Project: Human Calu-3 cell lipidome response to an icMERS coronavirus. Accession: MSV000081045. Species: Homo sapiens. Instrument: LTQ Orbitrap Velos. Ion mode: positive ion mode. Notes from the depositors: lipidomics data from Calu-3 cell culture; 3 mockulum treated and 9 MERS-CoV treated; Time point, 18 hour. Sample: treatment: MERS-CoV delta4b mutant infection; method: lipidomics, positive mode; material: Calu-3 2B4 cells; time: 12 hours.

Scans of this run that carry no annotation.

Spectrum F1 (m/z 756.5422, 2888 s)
184.0730 [999]
185.0766 [311]
186.0774 [243]
339.2887 [56]

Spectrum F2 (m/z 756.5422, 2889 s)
184.0250 [522]
185.0341 [235]
185.9512 [168]
265.3039 [51]
339.2924 [999]
419.1642 [77]
429.2678 [50]
503.1948 [87]
603.6169 [45]
616.6677 [103]
681.5908 [264]
683.6304 [83]
697.8989 [40]
698.8799 [142]
699.7631 [114]
739.6738 [559]
740.6664 [58]

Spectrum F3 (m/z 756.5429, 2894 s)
183.9624 [999]
184.9546 [309]
185.9756 [112]
460.3855 [40]
680.5374 [203]
697.5718 [135]
698.6121 [114]
738.7429 [41]

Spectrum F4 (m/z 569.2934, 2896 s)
401.1065 [186]
457.1689 [999]
513.2313 [141]

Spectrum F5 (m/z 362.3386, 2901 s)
124.1503 [200]
136.1007 [98]
138.1134 [85]
148.9026 [78]
165.0537 [164]
190.1807 [94]
232.7747 [166]
235.2364 [84]
243.1980 [345]
260.1841 [105]
271.0278 [125]
299.2495 [79]
301.3464 [114]
305.2129 [193]
307.2036 [185]
317.2405 [178]
330.3509 [153]
344.4253 [999]

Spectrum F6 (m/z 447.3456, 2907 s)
85.0341 [166]
99.0132 [141]
141.0122 [625]
148.9200 [156]
289.0735 [999]
307.1718 [220]

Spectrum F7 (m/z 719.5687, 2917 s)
184.0356 [999]
701.7009 [179]

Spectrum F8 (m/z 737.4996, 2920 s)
184.0732 [999]
185.0764 [193]
206.8000 [55]
224.1098 [48]
289.1855 [63]
325.0731 [56]
352.3969 [68]
475.7032 [75]
500.9136 [52]
585.5642 [73]
586.2103 [54]
731.4756 [74]

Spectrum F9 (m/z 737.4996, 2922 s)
183.9568 [999]
185.1540 [93]
467.2828 [95]
482.4715 [96]
531.6151 [86]
552.1495 [119]
596.5201 [765]
624.5110 [83]
639.6197 [308]
667.0531 [101]
677.4454 [531]
678.5807 [237]
679.6419 [299]
700.8459 [85]
708.2141 [171]
719.0258 [355]
719.7436 [431]
720.6681 [156]

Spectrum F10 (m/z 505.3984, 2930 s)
108.9937 [48]
266.2782 [52]
282.0586 [82]
282.9749 [43]
297.2748 [44]
417.0428 [59]
433.4272 [50]
445.5448 [54]
447.3829 [102]
448.4811 [59]
451.3522 [68]
463.4688 [90]
469.4006 [70]
487.4516 [999]
488.3967 [199]
497.0667 [300]

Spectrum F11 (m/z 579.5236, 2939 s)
135.0136 [120]
137.0449 [95]
149.0474 [69]
163.1397 [69]
165.0976 [66]
237.2015 [76]
239.1885 [442]
240.2056 [364]
247.1983 [168]
248.1933 [170]
265.2309 [864]
266.2184 [999]
267.2512 [140]
321.2807 [189]
322.2741 [251]
323.3162 [131]
504.5728 [273]
561.6274 [95]

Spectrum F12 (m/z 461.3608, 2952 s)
83.1164 [48]
85.1077 [330]
99.0409 [373]
113.0357 [92]
141.0596 [680]
148.9568 [116]
155.0830 [640]
289.1085 [999]
303.1993 [872]
307.1861 [313]
321.1888 [300]

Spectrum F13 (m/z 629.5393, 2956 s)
269.1670 [50]
270.2686 [54]
341.3303 [636]
342.3296 [999]
343.3213 [413]

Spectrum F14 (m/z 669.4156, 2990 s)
250.2830 [386]
251.2314 [163]
256.3067 [68]
264.1856 [276]
295.3319 [152]
311.1866 [59]
455.5237 [61]
488.5329 [577]
491.7611 [59]
506.5954 [254]
507.5824 [215]
533.3629 [58]
610.7102 [158]
611.4787 [999]
641.4786 [60]
650.2664 [148]
651.6463 [480]
653.0931 [136]

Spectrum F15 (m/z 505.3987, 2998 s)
251.2712 [53]
339.4006 [41]
433.4544 [57]
447.5017 [103]
449.4816 [73]
459.5127 [44]
460.3882 [69]
469.5726 [67]
486.8653 [87]
487.5099 [999]
488.5444 [243]
489.3640 [47]
497.5786 [41]

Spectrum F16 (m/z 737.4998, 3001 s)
184.0732 [999]
185.0767 [126]
639.4396 [240]

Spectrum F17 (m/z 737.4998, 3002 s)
184.0020 [720]
184.9790 [96]
453.1249 [77]
482.4783 [76]
483.4659 [53]
639.5421 [999]
678.7382 [60]
679.5518 [486]
681.1940 [40]
701.6234 [40]
719.1121 [74]
719.7862 [64]

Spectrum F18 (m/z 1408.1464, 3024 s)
98.9839 [57]
124.9997 [155]
184.0731 [999]
185.0766 [118]

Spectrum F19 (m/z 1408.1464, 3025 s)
703.8701 [922]
704.7401 [999]
705.6841 [194]
718.7673 [42]
886.8546 [531]
887.7880 [720]
888.7438 [156]

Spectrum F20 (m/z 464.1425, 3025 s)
145.1504 [67]
147.0652 [100]
149.0448 [233]
167.8254 [58]
209.1391 [55]
225.0436 [52]
337.1295 [69]
339.7756 [63]
341.0172 [102]
342.0196 [130]
343.0150 [999]
359.0279 [158]
360.0260 [130]
361.0251 [698]
395.3700 [58]
401.2906 [54]
413.1031 [54]

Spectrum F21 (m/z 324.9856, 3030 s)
123.0528 [67]
152.1051 [56]
181.0309 [64]
193.1545 [70]
195.1773 [104]
223.1468 [52]
227.1217 [53]
242.9422 [76]
251.2656 [104]
265.2215 [282]
269.0915 [60]
271.2800 [403]
283.2583 [218]
289.1600 [151]
296.1721 [65]
306.2332 [118]
307.2596 [999]
308.2759 [231]

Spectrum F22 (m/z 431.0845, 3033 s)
319.0069 [44]
320.9736 [55]
341.0656 [153]
342.0744 [162]
343.0822 [999]
361.0833 [173]

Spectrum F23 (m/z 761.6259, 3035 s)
184.0164 [999]
185.0482 [147]
576.6764 [59]
702.5982 [100]
703.7273 [119]
743.7764 [49]
744.7385 [53]

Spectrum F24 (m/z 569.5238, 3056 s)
163.0592 [157]
287.2643 [116]
297.1698 [125]
346.1067 [95]
365.2573 [96]
396.4332 [95]
424.3366 [130]
509.5273 [334]
511.4802 [446]
513.4451 [297]
525.7427 [136]
526.8582 [145]
533.5372 [286]
550.8237 [213]
551.5174 [999]
552.5600 [721]
553.4297 [190]
561.0461 [189]

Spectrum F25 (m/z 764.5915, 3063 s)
183.9659 [129]
578.7111 [48]
579.6418 [237]
623.6022 [849]
666.5682 [99]
706.6580 [999]

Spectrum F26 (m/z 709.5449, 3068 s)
184.0731 [999]
185.0767 [326]
186.0774 [226]

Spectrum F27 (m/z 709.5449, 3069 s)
183.9832 [999]
184.9750 [331]
185.9760 [216]

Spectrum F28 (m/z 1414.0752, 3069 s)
98.9839 [48]
124.9998 [138]
184.0732 [999]
185.0767 [105]

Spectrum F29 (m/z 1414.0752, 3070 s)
706.7570 [872]
707.6624 [999]
708.6476 [173]
720.7284 [127]
721.7062 [152]
889.7333 [51]
890.7732 [67]
1354.1226 [41]

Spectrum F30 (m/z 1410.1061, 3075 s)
703.6880 [601]
704.7185 [204]
706.6357 [828]
707.6154 [291]
720.6505 [75]
889.6964 [999]
890.6936 [373]

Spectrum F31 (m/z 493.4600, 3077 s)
403.4523 [527]
419.6658 [41]
421.4424 [999]
439.4404 [306]

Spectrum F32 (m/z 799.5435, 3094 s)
339.3383 [55]
341.3392 [60]
459.3197 [885]
461.3188 [999]
781.6315 [124]

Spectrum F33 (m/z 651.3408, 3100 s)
277.2121 [84]
295.2399 [965]
321.9714 [480]
341.2952 [72]
595.3204 [44]
633.4735 [261]
634.3345 [999]

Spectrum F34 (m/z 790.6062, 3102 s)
183.9492 [148]
605.5945 [263]
649.5606 [177]
692.6098 [47]
732.6026 [999]

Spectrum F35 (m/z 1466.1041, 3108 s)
732.6722 [843]
733.6310 [999]
734.6221 [257]
746.6639 [126]
747.6584 [146]
915.7003 [43]
916.6956 [53]
1406.0814 [43]

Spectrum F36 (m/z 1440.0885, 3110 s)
706.6350 [817]
707.6008 [847]
708.5869 [147]
720.6256 [118]
721.6415 [117]
732.6251 [823]
733.6127 [999]
734.5986 [163]
746.6442 [114]
747.6465 [137]
889.6584 [47]
890.6516 [54]
915.6138 [45]
916.6770 [59]
1380.0875 [70]

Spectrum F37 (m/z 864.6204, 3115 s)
108.8785 [42]
122.8399 [43]
184.0724 [186]
187.8047 [48]
256.2613 [71]
266.2838 [75]
284.2941 [227]
302.3060 [64]
522.5236 [999]
634.6971 [56]
644.7918 [41]
859.8283 [49]

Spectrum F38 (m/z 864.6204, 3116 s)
522.6824 [127]
540.5997 [999]
702.6601 [123]
806.6583 [98]

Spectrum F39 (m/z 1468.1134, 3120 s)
124.9996 [79]
184.0730 [999]
185.0770 [207]
186.0777 [118]

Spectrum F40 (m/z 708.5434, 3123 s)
184.0730 [999]
185.0766 [251]
186.0774 [102]

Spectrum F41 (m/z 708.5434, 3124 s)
184.0517 [999]
185.0216 [280]
186.0453 [103]

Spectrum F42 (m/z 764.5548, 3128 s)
183.9972 [999]
524.4031 [106]
623.6176 [297]

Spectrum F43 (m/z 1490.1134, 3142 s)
732.6525 [959]
746.6578 [118]
758.6292 [999]
772.6671 [132]
915.6949 [51]
941.6525 [59]
1431.1213 [54]

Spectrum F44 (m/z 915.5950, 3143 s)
184.0730 [999]
297.2571 [66]
315.2675 [119]
341.3045 [158]
371.2937 [197]
655.5656 [145]
732.5544 [62]

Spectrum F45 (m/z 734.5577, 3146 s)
184.0118 [999]
185.0092 [261]
186.0130 [102]

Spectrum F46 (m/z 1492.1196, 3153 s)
732.6901 [859]
733.6808 [920]
734.6602 [224]
746.6752 [93]
747.7479 [139]
758.6976 [884]
759.7061 [999]
760.6974 [287]
772.7460 [88]
773.7911 [149]
774.7350 [49]
915.7954 [40]
916.7905 [59]
941.7368 [51]
942.8002 [42]
1432.2329 [83]
1433.1732 [49]

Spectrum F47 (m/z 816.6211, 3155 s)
184.0336 [363]
605.6651 [46]
629.6888 [106]
630.6364 [238]
631.7406 [999]
718.5680 [139]
757.6322 [229]
758.6663 [431]
798.5591 [42]
799.7258 [99]

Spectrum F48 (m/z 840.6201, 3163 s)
653.6793 [123]
654.7066 [102]
655.6505 [810]
781.6300 [64]
782.6055 [999]
822.8124 [59]

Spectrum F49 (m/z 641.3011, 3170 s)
249.2350 [60]
267.2930 [733]
340.0645 [324]
622.7802 [47]
624.2678 [999]

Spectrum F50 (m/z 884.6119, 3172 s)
184.0201 [205]
283.1226 [147]
476.4368 [125]
502.3345 [154]
504.4749 [192]
530.6046 [92]
600.2275 [138]
628.3390 [207]
650.5587 [117]
690.8446 [105]
698.6363 [198]
758.5747 [98]
772.5720 [125]
802.4980 [91]
824.5001 [999]
826.5924 [174]
849.7978 [112]
866.7126 [586]

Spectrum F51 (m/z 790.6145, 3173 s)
184.0145 [999]
524.4017 [88]
591.6188 [170]
603.6411 [45]
604.6796 [41]
605.6611 [691]
649.7004 [241]
692.5876 [164]
729.6664 [41]
730.6309 [420]
731.6693 [158]
732.6741 [671]

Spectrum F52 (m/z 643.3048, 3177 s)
191.2460 [57]
267.2249 [431]
268.2862 [224]
269.2871 [152]
285.3064 [55]
340.0227 [104]
341.2912 [169]
342.0318 [203]
359.3066 [162]
569.7542 [57]
624.2417 [104]
624.8788 [93]
625.5132 [257]
626.3365 [999]

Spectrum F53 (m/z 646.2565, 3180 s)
95.0855 [133]
109.1009 [111]
147.1533 [52]
153.9234 [54]
155.1402 [60]
160.8048 [51]
219.7827 [65]
224.9739 [59]
304.1626 [49]
316.2336 [64]
366.0303 [68]
474.4977 [59]
485.0505 [56]
518.7899 [60]
532.6675 [69]
643.2003 [52]
646.2576 [999]

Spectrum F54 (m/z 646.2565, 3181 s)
145.1400 [356]
187.1670 [274]
248.1567 [238]
267.3302 [249]
269.2739 [336]
285.2089 [312]
286.3381 [372]
287.3113 [321]
320.3097 [270]
342.3610 [488]
360.4002 [425]
361.3911 [744]
364.3611 [260]
420.8037 [281]
589.6112 [403]
627.8715 [719]
628.6770 [999]
629.5012 [928]

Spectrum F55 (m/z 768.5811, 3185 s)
183.9719 [999]
184.9931 [215]
185.9928 [70]
627.6289 [82]
709.5586 [193]

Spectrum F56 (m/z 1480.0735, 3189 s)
720.5967 [687]
721.6633 [851]
722.7416 [325]
734.6974 [137]
735.6603 [143]
736.6777 [68]
758.6498 [677]
759.6748 [999]
760.6703 [494]
772.6509 [71]
773.7111 [119]
774.7593 [41]
844.6049 [42]
904.9011 [65]
942.7562 [72]
943.7325 [52]
1420.2014 [59]
1421.2341 [58]

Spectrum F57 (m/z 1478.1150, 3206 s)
720.6010 [859]
734.5953 [104]
758.6161 [999]
772.6570 [148]
903.7250 [58]
941.7145 [57]
1419.0909 [52]

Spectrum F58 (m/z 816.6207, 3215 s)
184.0549 [84]
605.6566 [440]
630.6495 [47]
631.6848 [999]
675.6114 [119]
718.7081 [121]
756.7159 [48]
757.7152 [156]
758.7690 [227]

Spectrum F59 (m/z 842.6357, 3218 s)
184.0058 [982]
643.7100 [45]
655.7703 [109]
656.6935 [183]
657.7069 [999]
783.6795 [97]
784.6813 [603]
824.7693 [79]

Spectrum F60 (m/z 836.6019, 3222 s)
183.9863 [999]
184.9832 [252]
185.9839 [66]
651.6101 [767]
754.6978 [52]
